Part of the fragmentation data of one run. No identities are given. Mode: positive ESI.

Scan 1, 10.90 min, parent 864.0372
                m/z RelativeIntensity %
           563.5392                  51
           564.5418                 100
           577.5125                  13
           578.5161                  21
           589.5550                  41
           590.5558                  99
           604.5379                   5
           846.7990                  28

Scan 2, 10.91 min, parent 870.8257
                m/z RelativeIntensity %
           571.4734                   2
           573.4801                   4
           575.5061                   4
           580.5311                  14
           580.6776                   1
           581.5364                  18
           581.5585                   4
           582.5446                  31
           583.5444                  28
           597.4747                   2
           601.5103                   1
           783.5530                   1
           783.5735                   3
           783.6006                   3
           810.5931                   3
           853.7378                   3
           870.8226                 100

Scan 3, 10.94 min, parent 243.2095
                m/z RelativeIntensity %
           122.9409                  19
           135.1147                   5
           147.1203                   4
           159.0733                   8
           161.1289                   4
           164.9883                  15
           173.1273                   6
           182.9946                   8
           183.0133                   5
           201.1290                   9
           243.2114                 100

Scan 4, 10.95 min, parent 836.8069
                m/z RelativeIntensity %
           184.0729                  19
           537.5248                  61
           551.4991                   4
           563.5372                 100
           565.5579                  15
           577.4998                   7
           577.5268                   9
           777.6030                  11
           819.7847                  16
           836.8063                  61

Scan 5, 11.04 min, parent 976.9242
                m/z RelativeIntensity %
            88.1138                  14
           605.5526                   1
           826.8182                   3
           853.8372                   1
           973.7858                   1
           976.9174                 100

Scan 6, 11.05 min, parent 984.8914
                m/z RelativeIntensity %
           575.4990                   1
           599.5028                   1
           601.5154                  18
           603.5290                   4
           629.5433                   1
           657.5859                   1
           662.6151                   1
           685.6104                  22
           687.6240                  20
           711.6067                   1
           899.8039                   2
           967.8683                   7
           984.8917                 100

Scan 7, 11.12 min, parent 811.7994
                m/z RelativeIntensity %
           184.0721                  15
           185.0794                   1
           738.7098                   9
           751.5328                   1
           751.5923                   2
           752.5238                   1
           811.7967                 100

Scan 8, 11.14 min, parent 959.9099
                m/z RelativeIntensity %
           573.4816                  12
           574.4875                  12
           576.5115                   8
           601.5151                  55
           602.5191                  89
           604.5293                   8
           658.5819                  15
           659.5968                  53
           660.5972                 100
           661.6078                  42
           662.6149                  91
           663.6306                  16
           664.6298                  28
           685.6079                  20
           686.6082                  26
           688.6420                   9
           942.8328                  10
           942.8632                  17

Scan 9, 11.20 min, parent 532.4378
                m/z RelativeIntensity %
            55.0197                   7
           115.0262                   5
           133.0862                   7
           143.0164                  23
           165.0931                   5
           233.1942                   4
           277.2222                   9
           321.2428                   6
           329.2127                  22
           347.2262                   4
           403.2247                  15
           515.3606                  31
           515.4088                 100
           532.4398                  26

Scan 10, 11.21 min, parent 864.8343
                m/z RelativeIntensity %
           184.0739                   4
           563.4922                   4
           563.5133                   6
           563.5355                  16
           565.5533                  74
           577.5178                  22
           579.5270                   4
           591.5697                  86
           593.5789                   6
           605.5442                   6
           782.5688                   4
           806.5818                   5
           847.8038                  15
           864.8251                 100

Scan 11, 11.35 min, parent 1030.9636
                m/z RelativeIntensity %
            88.1129                   4
           369.3450                   1
           935.5411                   2
           935.5735                   3
           965.6010                   7
          1030.9664                 100

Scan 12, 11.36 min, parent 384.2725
                m/z RelativeIntensity %
            88.1144                   7
            89.0653                   4
           121.0678                  11
           165.0928                   2
           227.1247                  16
           255.1248                  47
           288.9218                   5
           367.2723                   5
           384.2751                 100

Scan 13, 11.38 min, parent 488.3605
                m/z RelativeIntensity %
            88.1168                   3
            89.0638                   5
           133.0863                   6
           159.1180                   2
           165.0910                  10
           209.1278                   2
           315.1741                   6
           359.2083                  23
           471.3134                   4
           471.3348                  36
           488.3632                 100

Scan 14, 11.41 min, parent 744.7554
                m/z RelativeIntensity %
            83.0864                   3
           167.1772                   5
           184.0743                  31
           279.2268                   5
           298.2735                   7
           433.4048                   3
           447.4781                   9
           447.4980                  21
           464.5099                   4
           489.4703                   8
           503.4678                   4
           517.4950                   6
           543.5917                   6
           603.5294                  30
           727.5378                   5
           727.7328                  69
           744.7592                 100

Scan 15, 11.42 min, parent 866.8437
                m/z RelativeIntensity %
           565.5486                  11
           565.5675                  16
           579.5345                 100
           593.5858                  63
           806.5629                   4
           808.6044                   5
           849.7986                   6
           849.8237                   6

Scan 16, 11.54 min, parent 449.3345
                m/z RelativeIntensity %
            59.0644                  19
            88.1139                   5
           345.0189                   3
           354.9521                   3
           449.3395                 100

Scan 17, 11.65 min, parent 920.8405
                m/z RelativeIntensity %
           369.3549                  21
           535.4668                   4
           599.5130                   6
           619.6141                   4
           621.6179                  12
           623.5812                  52
           647.5811                  24
           647.6321                  30
           835.6067                   9
           835.6667                  10
           838.6893                   4
           860.5470                   5
           860.6111                   4
           903.8203                   6
           903.8596                   5
           903.8781                   4
           917.9445                   4
           920.8454                 100

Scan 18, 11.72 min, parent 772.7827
                m/z RelativeIntensity %
           184.0724                  20
           279.2330                   4
           298.2747                   5
           475.5254                  44
           492.5464                   5
           503.4856                   3
           571.5948                   3
           643.6347                   6
           755.7638                  80
           772.7942                 100

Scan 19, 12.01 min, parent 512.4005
                m/z RelativeIntensity %
            88.1133                   6
           102.1296                  18
           133.0851                  18
           327.2035                 100
           495.3952                  40

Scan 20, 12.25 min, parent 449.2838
                m/z RelativeIntensity %
            59.0633                  13
           449.2870                 100

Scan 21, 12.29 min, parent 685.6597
                m/z RelativeIntensity %
           123.1190                   5
           221.0850                   5
           295.1554                   1
           317.2316                   1
           400.2331                   2
           439.3755                   2
           440.3814                   5
           467.3973                   3
           467.4178                   5
           468.4062                   8
           496.4304                   2
           496.4587                   1
           570.3965                   4
           570.4380                   2
           581.5448                   4
           649.1289                   1
           668.4366                   7
           685.6611                 100

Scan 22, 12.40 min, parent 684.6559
                m/z RelativeIntensity %
           341.0206                   4
           383.3220                   6
           411.3482                  10
           439.3761                  52
           467.4109                 100
           495.4417                  13
           523.4719                   9
           569.3983                  19
           580.5406                  31

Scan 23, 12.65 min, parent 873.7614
                m/z RelativeIntensity %
           184.0712                   3
           574.5068                   4
           575.5073                  10
           576.4996                  12
           576.5267                   4
           599.5173                   3
           600.5003                  10
           602.5259                   9
           786.5892                   9
           786.6114                   4
           786.6228                   2
           873.7700                 100

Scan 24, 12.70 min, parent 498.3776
                m/z RelativeIntensity %
            88.1126                  21
           344.9384                  30
           372.9737                  58
           413.2665                  89
           438.0954                   6
           498.3813                 100

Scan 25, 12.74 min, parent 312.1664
                m/z RelativeIntensity %
            73.0306                   5
            89.0602                   5
           183.1015                  86
           216.9286                   9
           239.1469                  14
           267.1447                  16
           295.1328                   5
           295.1902                  60
           312.1671                 100

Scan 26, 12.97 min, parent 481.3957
                m/z RelativeIntensity %
            88.1133                  27
            89.1165                  10
           256.9954                   3
           413.2585                  13
           481.3993                 100

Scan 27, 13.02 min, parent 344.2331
                m/z RelativeIntensity %
            98.9849                  44
           152.0628                   4
           153.0741                   4
           174.9924                  33
           215.0262                   9
           251.0007                  36
           251.0507                   6
           283.9120                   4
           327.0092                  69
           327.0798                 100
           327.2025                  17
           344.2315                  15

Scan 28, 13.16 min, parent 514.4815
                m/z RelativeIntensity %
            88.1134                 100
           413.2642                  54
           514.4832                  55

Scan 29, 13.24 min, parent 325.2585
                m/z RelativeIntensity %
            88.1132                  76
           181.0581                   3
           220.9648                  15
           238.1547                  11
           264.9815                  28
           264.9982                  20
           265.0153                   8
           325.2606                 100

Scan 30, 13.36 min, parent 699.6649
                m/z RelativeIntensity %
           579.5357                  86
           601.5151                 100

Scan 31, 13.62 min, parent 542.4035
                m/z RelativeIntensity %
            88.1127                  35
           225.0078                  25
           237.0454                  14
           457.2152                   4
           477.2937                   9
           482.1425                  13
           507.3351                 100
           525.3303                   9

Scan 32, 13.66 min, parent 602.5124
                m/z RelativeIntensity %
            88.1132                  45
           133.0843                   5
           212.1180                  26
           417.2604                   4
           525.2186                  15
           537.2549                   2
           567.3438                   2
           602.5172                 100

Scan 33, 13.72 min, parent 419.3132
                m/z RelativeIntensity %
            57.0741                   5
            85.1032                   5
            88.1129                  32
            89.1144                   8
           127.1497                   8
           128.9511                   8
           149.0225                  60
           232.9680                  19
           269.0051                   6
           298.9308                   9
           298.9423                   5
           314.9733                  65
           340.9363                  39
           358.8983                   7
           358.9490                  46
           358.9980                  13
           359.0266                  13
           419.3113                 100

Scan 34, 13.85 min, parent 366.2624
                m/z RelativeIntensity %
            88.1133                  40
           201.0483                  14
           204.0567                   5
           279.0935                 100

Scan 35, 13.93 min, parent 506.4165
                m/z RelativeIntensity %
            88.1144                  49
           102.1303                   4
           116.1431                 100

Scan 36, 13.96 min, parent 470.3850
                m/z RelativeIntensity %
            88.1156                  20
           102.1267                   5
           303.9738                   4
           320.0380                   4
           366.0634                   5
           385.1065                   3
           385.1635                   5
           385.1862                  10
           393.2564                  12
           470.3821                 100

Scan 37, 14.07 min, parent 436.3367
                m/z RelativeIntensity %
            88.1131                   5
           102.1310                   8
           149.0215                  29
           213.9338                   5
           263.0583                  17
           271.9753                  27
           287.8947                   6
           288.8882                   8
           297.9153                   8
           310.1733                   8
           332.0375                  15
           353.9701                   6
           357.9399                   9
           375.9796                  29
           376.0209                   4
           391.2828                  50
           392.0207                   5
           436.3374                 100

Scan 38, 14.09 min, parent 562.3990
                m/z RelativeIntensity %
            88.1117                   8
            88.1201                   6
           102.1293                   1
           218.0138                   1
           285.9582                   1
           357.1505                   1
           413.2753                   5
           424.1254                   4
           439.9957                   4
           441.9504                   3
           502.2385                   3
           504.2190                  14
           562.4007                 100

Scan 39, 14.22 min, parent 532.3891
                m/z RelativeIntensity %
           115.0231                   4
           143.0168                  14
           329.2168                  26
           403.2305                   6
           515.3609                  24
           515.4130                 100
           532.3842                  95

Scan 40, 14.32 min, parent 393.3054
                m/z RelativeIntensity %
            71.0877                   4
           149.0236                 100
           150.0271                  92
           151.0283                  65
           167.0345                  12
           168.0375                   8
           169.0402                   8
           271.9495                   5
           272.9443                  13
           280.1618                   8
           281.1679                  12
           287.8971                   4
           297.9159                  12
           315.9279                   8
           332.9493                  12
           333.0240                   7
           333.1405                   7

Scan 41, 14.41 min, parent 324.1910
                m/z RelativeIntensity %
            80.9461                   9
            88.1125                  33
           102.1303                  19
           104.9907                  24
           181.0600                  45
           223.1085                  14
           238.9383                  37
           262.9866                  46
           263.9819                 100
           307.1765                  25

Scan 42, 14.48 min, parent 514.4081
                m/z RelativeIntensity %
            88.1136                  27
           413.2650                  10
           514.4102                 100

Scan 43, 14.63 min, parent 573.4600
                m/z RelativeIntensity %
            59.0637                  13
           102.1302                   4
           413.2631                  11
           453.1899                  23
           513.1714                   4
           513.2203                  41
           573.4667                 100

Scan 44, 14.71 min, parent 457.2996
                m/z RelativeIntensity %
            88.1126                  37
           173.0415                   7
           232.9536                   5
           263.0154                  12
           285.1615                   6
           336.9135                  26
           374.9828                   7
           375.0033                  14
           378.9295                  28
           396.9167                  57
           396.9459                  36
           397.2934                 100
           440.2649                  15

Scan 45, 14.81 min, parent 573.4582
                m/z RelativeIntensity %
            59.0634                  29
           102.1294                   6
           415.2834                  60
           453.1618                   4
           513.1743                  61
           513.2065                  14
           513.2257                   7
           513.2817                  43
           556.4236                  30
           573.4655                 100

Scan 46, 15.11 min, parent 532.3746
                m/z RelativeIntensity %
           143.0150                   8
           329.2144                  26
           515.3546                  21
           515.4135                 100

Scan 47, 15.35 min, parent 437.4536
                m/z RelativeIntensity %
            88.1135                 100
            89.1152                   7
           102.1279                   6
           149.0228                  23
           256.9622                  66
           377.1823                  23
           377.1989                  82
           377.2387                  18
           377.2535                   5
           437.4492                  95

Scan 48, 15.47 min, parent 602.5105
                m/z RelativeIntensity %
            88.1141                  59
           133.0868                   4
           212.1183                  30
           416.2536                   7
           417.2651                   7
           525.2232                  11
           537.2650                   3
           602.5172                 100

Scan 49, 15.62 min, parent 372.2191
                m/z RelativeIntensity %
            88.1143                  13
            89.0605                   3
           133.0873                  14
           208.9539                   5
           286.9817                   8
           311.9344                  22
           327.2035                  34
           355.1112                  58
           355.1938                  54
           372.2233                 100

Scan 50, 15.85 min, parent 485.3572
                m/z RelativeIntensity %
            88.1115                  49
           102.1266                  18
           365.1433                 100

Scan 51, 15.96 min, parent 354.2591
                m/z RelativeIntensity %
            88.1134                 100
           102.1313                  17
           107.9705                  13
           135.0801                  12
           180.9821                  21
           186.9919                  17
           207.1000                  34
           223.9780                  18
           225.1095                  13
           251.9682                  11
           252.1687                  19
           271.9728                  37
           319.2286                  59
           319.2648                  12
           336.1290                  13
           336.9384                  13
           337.1985                  24
           337.2711                  13

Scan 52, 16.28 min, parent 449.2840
                m/z RelativeIntensity %
            59.0627                  21
           328.9582                   1
           449.2871                 100

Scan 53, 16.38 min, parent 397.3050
                m/z RelativeIntensity %
            88.1134                  22
           102.1279                  14
           216.9432                  21
           232.9534                  31
           232.9675                  32
           256.9689                  39
           258.9337                  17
           276.9491                  69
           285.1692                  26
           295.1911                  25
           318.9537                  17
           336.9095                  15
           336.9699                 100
           337.0125                  26
           337.0576                  18
           337.0902                  15
           339.1535                  25
           361.1592                  12

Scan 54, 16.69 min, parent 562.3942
                m/z RelativeIntensity %
            88.1136                  12
           504.1976                   3
           518.1744                   3
           562.4001                 100

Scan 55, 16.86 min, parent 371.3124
                m/z RelativeIntensity %
            59.0632                 100
            88.1136                  40
           102.1296                  23
           129.0561                  35
           267.0002                  50
           310.9434                  14
           310.9894                  54
           311.0380                  40
           311.1239                  54
           355.0732                  43

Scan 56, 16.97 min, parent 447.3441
                m/z RelativeIntensity %
            88.1133                   6
           149.0230                  24
           264.9533                  17
           282.9648                   7
           327.0095                  11
           343.0125                  12
           365.1053                 100
           387.0287                  41
           387.0998                  12
           387.1414                   4
           429.1068                   9
           447.3412                  51

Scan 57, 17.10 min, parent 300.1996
                m/z RelativeIntensity %
            88.1141                   5
           130.9370                   9
           133.0854                  10
           180.9776                  13
           195.9921                   5
           283.1747                 100
           300.2027                  32

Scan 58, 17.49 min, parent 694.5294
                m/z RelativeIntensity %
           579.5342                 100
           694.5390                  37

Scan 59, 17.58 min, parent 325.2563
                m/z RelativeIntensity %
            88.1128                  92
            98.9745                   4
           127.0860                   6
           181.0575                  13
           220.9698                  10
           223.1069                  21
           238.1542                  18
           256.9648                   6
           264.9852                  48
           264.9997                  37
           325.2592                 100

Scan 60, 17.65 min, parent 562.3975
                m/z RelativeIntensity %
            88.1117                  11
           562.3981                 100

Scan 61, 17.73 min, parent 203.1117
                m/z RelativeIntensity %
            82.9993                  38
           101.0092                  41
           143.0203                  15
           143.0559                 100
           203.1146                  38

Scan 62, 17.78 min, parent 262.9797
                m/z RelativeIntensity %
           101.0084                   6
           104.9937                  33
           132.1399                  19
           143.0193                   5
           143.0558                  27
           180.9804                   7
           203.0774                  30
           203.1140                  53
           262.9813                 100

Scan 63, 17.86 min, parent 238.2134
                m/z RelativeIntensity %
            56.9708                   5
            73.0261                   5
            84.0811                  10
            88.1135                 100
            89.1201                   7
            93.0708                   4
            95.0301                   6
           136.9226                  22
           154.0981                   5
           155.0768                   4
           175.0936                  19
           177.9488                   6
           179.0793                   9
           181.1221                   6
           196.1093                   5
           196.1451                  18
           221.1001                   6
           221.1537                   7

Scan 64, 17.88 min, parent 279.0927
                m/z RelativeIntensity %
            88.1136                  24
            98.9758                  98
           149.0204                   4
           158.9982                  39
           159.0328                 100
           173.0517                  24
           201.0442                  39
           219.0529                  62
           219.0809                  24
           219.1033                  21
           279.0967                  87

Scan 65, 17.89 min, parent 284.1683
                m/z RelativeIntensity %
            84.0808                  11
           239.1523                  60
           267.1504                 100
           284.1675                  60

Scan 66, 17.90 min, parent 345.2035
                m/z RelativeIntensity %
            98.9846                  29
           164.9231                  15
           181.0188                  19
           224.9320                   5
           225.0097                   5
           240.9633                  11
           241.0718                   9
           252.0044                   6
           262.9776                  29
           284.8582                  15
           328.0187                  26
           328.0842                 100
           345.2001                  38

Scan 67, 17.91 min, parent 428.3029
                m/z RelativeIntensity %
            88.1158                   9
            89.0627                   5
           100.1106                   7
           102.1283                   9
           121.0674                   1
           147.0875                   3
           165.0892                   3
           271.1541                  24
           299.1461                   4
           321.9934                   1
           367.9988                  11
           428.3014                 100

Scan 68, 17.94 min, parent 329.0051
                m/z RelativeIntensity %
            98.9857                  66
           162.9257                   3
           174.9907                  42
           176.9869                  13
           176.9982                   5
           251.0008                  20
           253.0003                  37
           284.1359                   6
           310.9426                   8
           311.1716                  10
           312.1833                   4
           329.0034                 100

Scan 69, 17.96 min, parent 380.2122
                m/z RelativeIntensity %
           102.1298                  32
           154.9369                  53
           200.9712                  12
           200.9792                  15
           214.9548                  57
           215.9548                 100
           216.9581                  12
           256.9687                  27
           258.0012                  24
           258.9669                  37
           259.9396                  52
           259.9643                  20
           279.1007                  23
           296.1670                  14
           319.8587                  30
           319.9165                  17
           320.0102                  28
           361.9335                  12

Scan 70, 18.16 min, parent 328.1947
                m/z RelativeIntensity %
            89.0580                  12
            98.9819                  29
           133.0814                  20
           174.9945                  17
           205.1042                  24
           252.0027                  27
           283.1788                 100
           328.1944                  81

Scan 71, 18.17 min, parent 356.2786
                m/z RelativeIntensity %
            73.0277                   8
            73.0373                  13
           121.0663                  15
           133.0870                  26
           139.0741                   4
           165.0912                  23
           177.1157                   5
           227.1263                 100
           283.1768                  18
           339.2617                  56

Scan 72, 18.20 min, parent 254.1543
                m/z RelativeIntensity %
           127.0844                   6
           193.9188                  31
           219.1234                 100
           237.0954                   9
           237.1278                  61

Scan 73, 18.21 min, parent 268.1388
                m/z RelativeIntensity %
            73.0309                  14
           126.0895                  18
           143.1514                  15
           195.1231                  44
           207.9181                   5
           209.1583                  18
           251.1178                  20
           251.1805                  10
           268.1373                 100

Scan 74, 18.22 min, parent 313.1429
                m/z RelativeIntensity %
            91.0551                  56
           149.0214                 100
           205.0899                  38
           313.1472                  81

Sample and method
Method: QTOF positive mode
Run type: pooled QC
Dataset: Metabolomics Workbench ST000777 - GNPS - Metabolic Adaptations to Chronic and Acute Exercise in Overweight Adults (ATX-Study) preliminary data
